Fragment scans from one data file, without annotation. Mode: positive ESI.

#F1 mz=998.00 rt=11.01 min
685.592 (72), 686.548 (21), 935.886 (33), 936.790 (50), 937.938 (100), 938.933 (56), 939.863 (43), 940.862 (21), 951.852 (24), 953.887 (27), 977.940 (73), 978.940 (87), 979.844 (96), 980.734 (35)

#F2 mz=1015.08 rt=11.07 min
913.508 (28), 952.832 (33), 953.806 (64), 954.685 (30), 955.908 (100), 956.964 (39), 957.699 (34), 970.971 (26), 982.717 (26), 983.952 (31), 995.732 (89), 996.544 (35), 997.090 (86), 997.811 (48)

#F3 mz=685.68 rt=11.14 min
598.432 (26), 624.129 (26), 624.829 (33), 625.443 (34), 626.079 (20), 627.530 (100), 628.538 (24), 638.968 (32), 640.396 (25), 650.051 (22), 653.366 (35), 666.480 (44), 667.514 (76), 668.468 (37)

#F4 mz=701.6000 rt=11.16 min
639.618 (35), 641.433 (100), 642.447 (61), 643.538 (60), 654.599 (26), 655.677 (35), 657.504 (29), 668.329 (25), 670.298 (24), 681.578 (27), 682.296 (33), 682.902 (24), 683.464 (60), 684.411 (43)

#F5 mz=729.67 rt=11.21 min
545.476 (7), 640.484 (6), 667.569 (7), 669.367 (100), 670.510 (33), 671.629 (24), 683.550 (6), 684.571 (12), 685.642 (9), 698.631 (5), 710.291 (11), 710.932 (15), 711.771 (17), 712.589 (10)

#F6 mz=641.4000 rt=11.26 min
580.362 (36), 581.365 (49), 582.312 (23), 583.358 (44), 595.423 (25), 597.271 (23), 603.942 (20), 605.006 (36), 608.494 (41), 609.404 (42), 621.887 (44), 622.534 (27), 623.348 (100), 624.368 (25)

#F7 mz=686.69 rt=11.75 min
597.477 (23), 617.250 (25), 618.878 (22), 625.399 (27), 626.282 (32), 627.381 (92), 628.508 (43), 629.442 (34), 641.579 (30), 653.304 (29), 654.289 (32), 667.441 (57), 668.330 (27), 669.352 (100)

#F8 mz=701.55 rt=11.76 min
557.666 (17), 631.804 (16), 639.706 (25), 640.452 (20), 641.484 (100), 642.476 (37), 643.534 (55), 655.635 (28), 668.454 (23), 669.454 (18), 681.690 (33), 682.643 (31), 683.599 (57), 684.451 (15)

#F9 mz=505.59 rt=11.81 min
417.361 (18), 443.250 (37), 444.267 (16), 445.219 (54), 446.250 (44), 447.330 (83), 448.319 (17), 458.387 (22), 459.295 (16), 460.242 (22), 461.270 (48), 473.350 (45), 486.318 (64), 487.328 (100)

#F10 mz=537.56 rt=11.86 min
271.167 (25), 287.234 (40), 391.098 (18), 425.255 (100), 465.373 (19), 476.190 (29), 477.253 (43), 478.279 (31), 479.244 (35), 491.388 (17), 504.503 (21), 505.458 (24), 518.368 (50), 519.403 (57)

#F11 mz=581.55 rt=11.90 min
271.166 (16), 331.264 (31), 435.233 (19), 469.316 (53), 521.132 (55), 522.173 (31), 523.210 (50), 534.411 (32), 537.228 (100), 545.555 (15), 548.348 (21), 549.404 (31), 562.301 (34), 563.313 (63)

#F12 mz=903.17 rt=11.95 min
621.512 (100), 645.531 (66), 782.612 (59), 814.516 (27), 815.544 (50), 816.607 (35), 841.873 (36), 842.656 (20), 843.560 (54), 844.540 (26), 869.617 (41), 883.793 (57), 884.666 (27), 885.419 (44)

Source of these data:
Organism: Mus musculus
Acquired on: LTQ FT
Method: nanoDESI, m/z 500-2000
Material: limb tissue section
Data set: mouse embryo tissue section nanoDESI data dependent collection
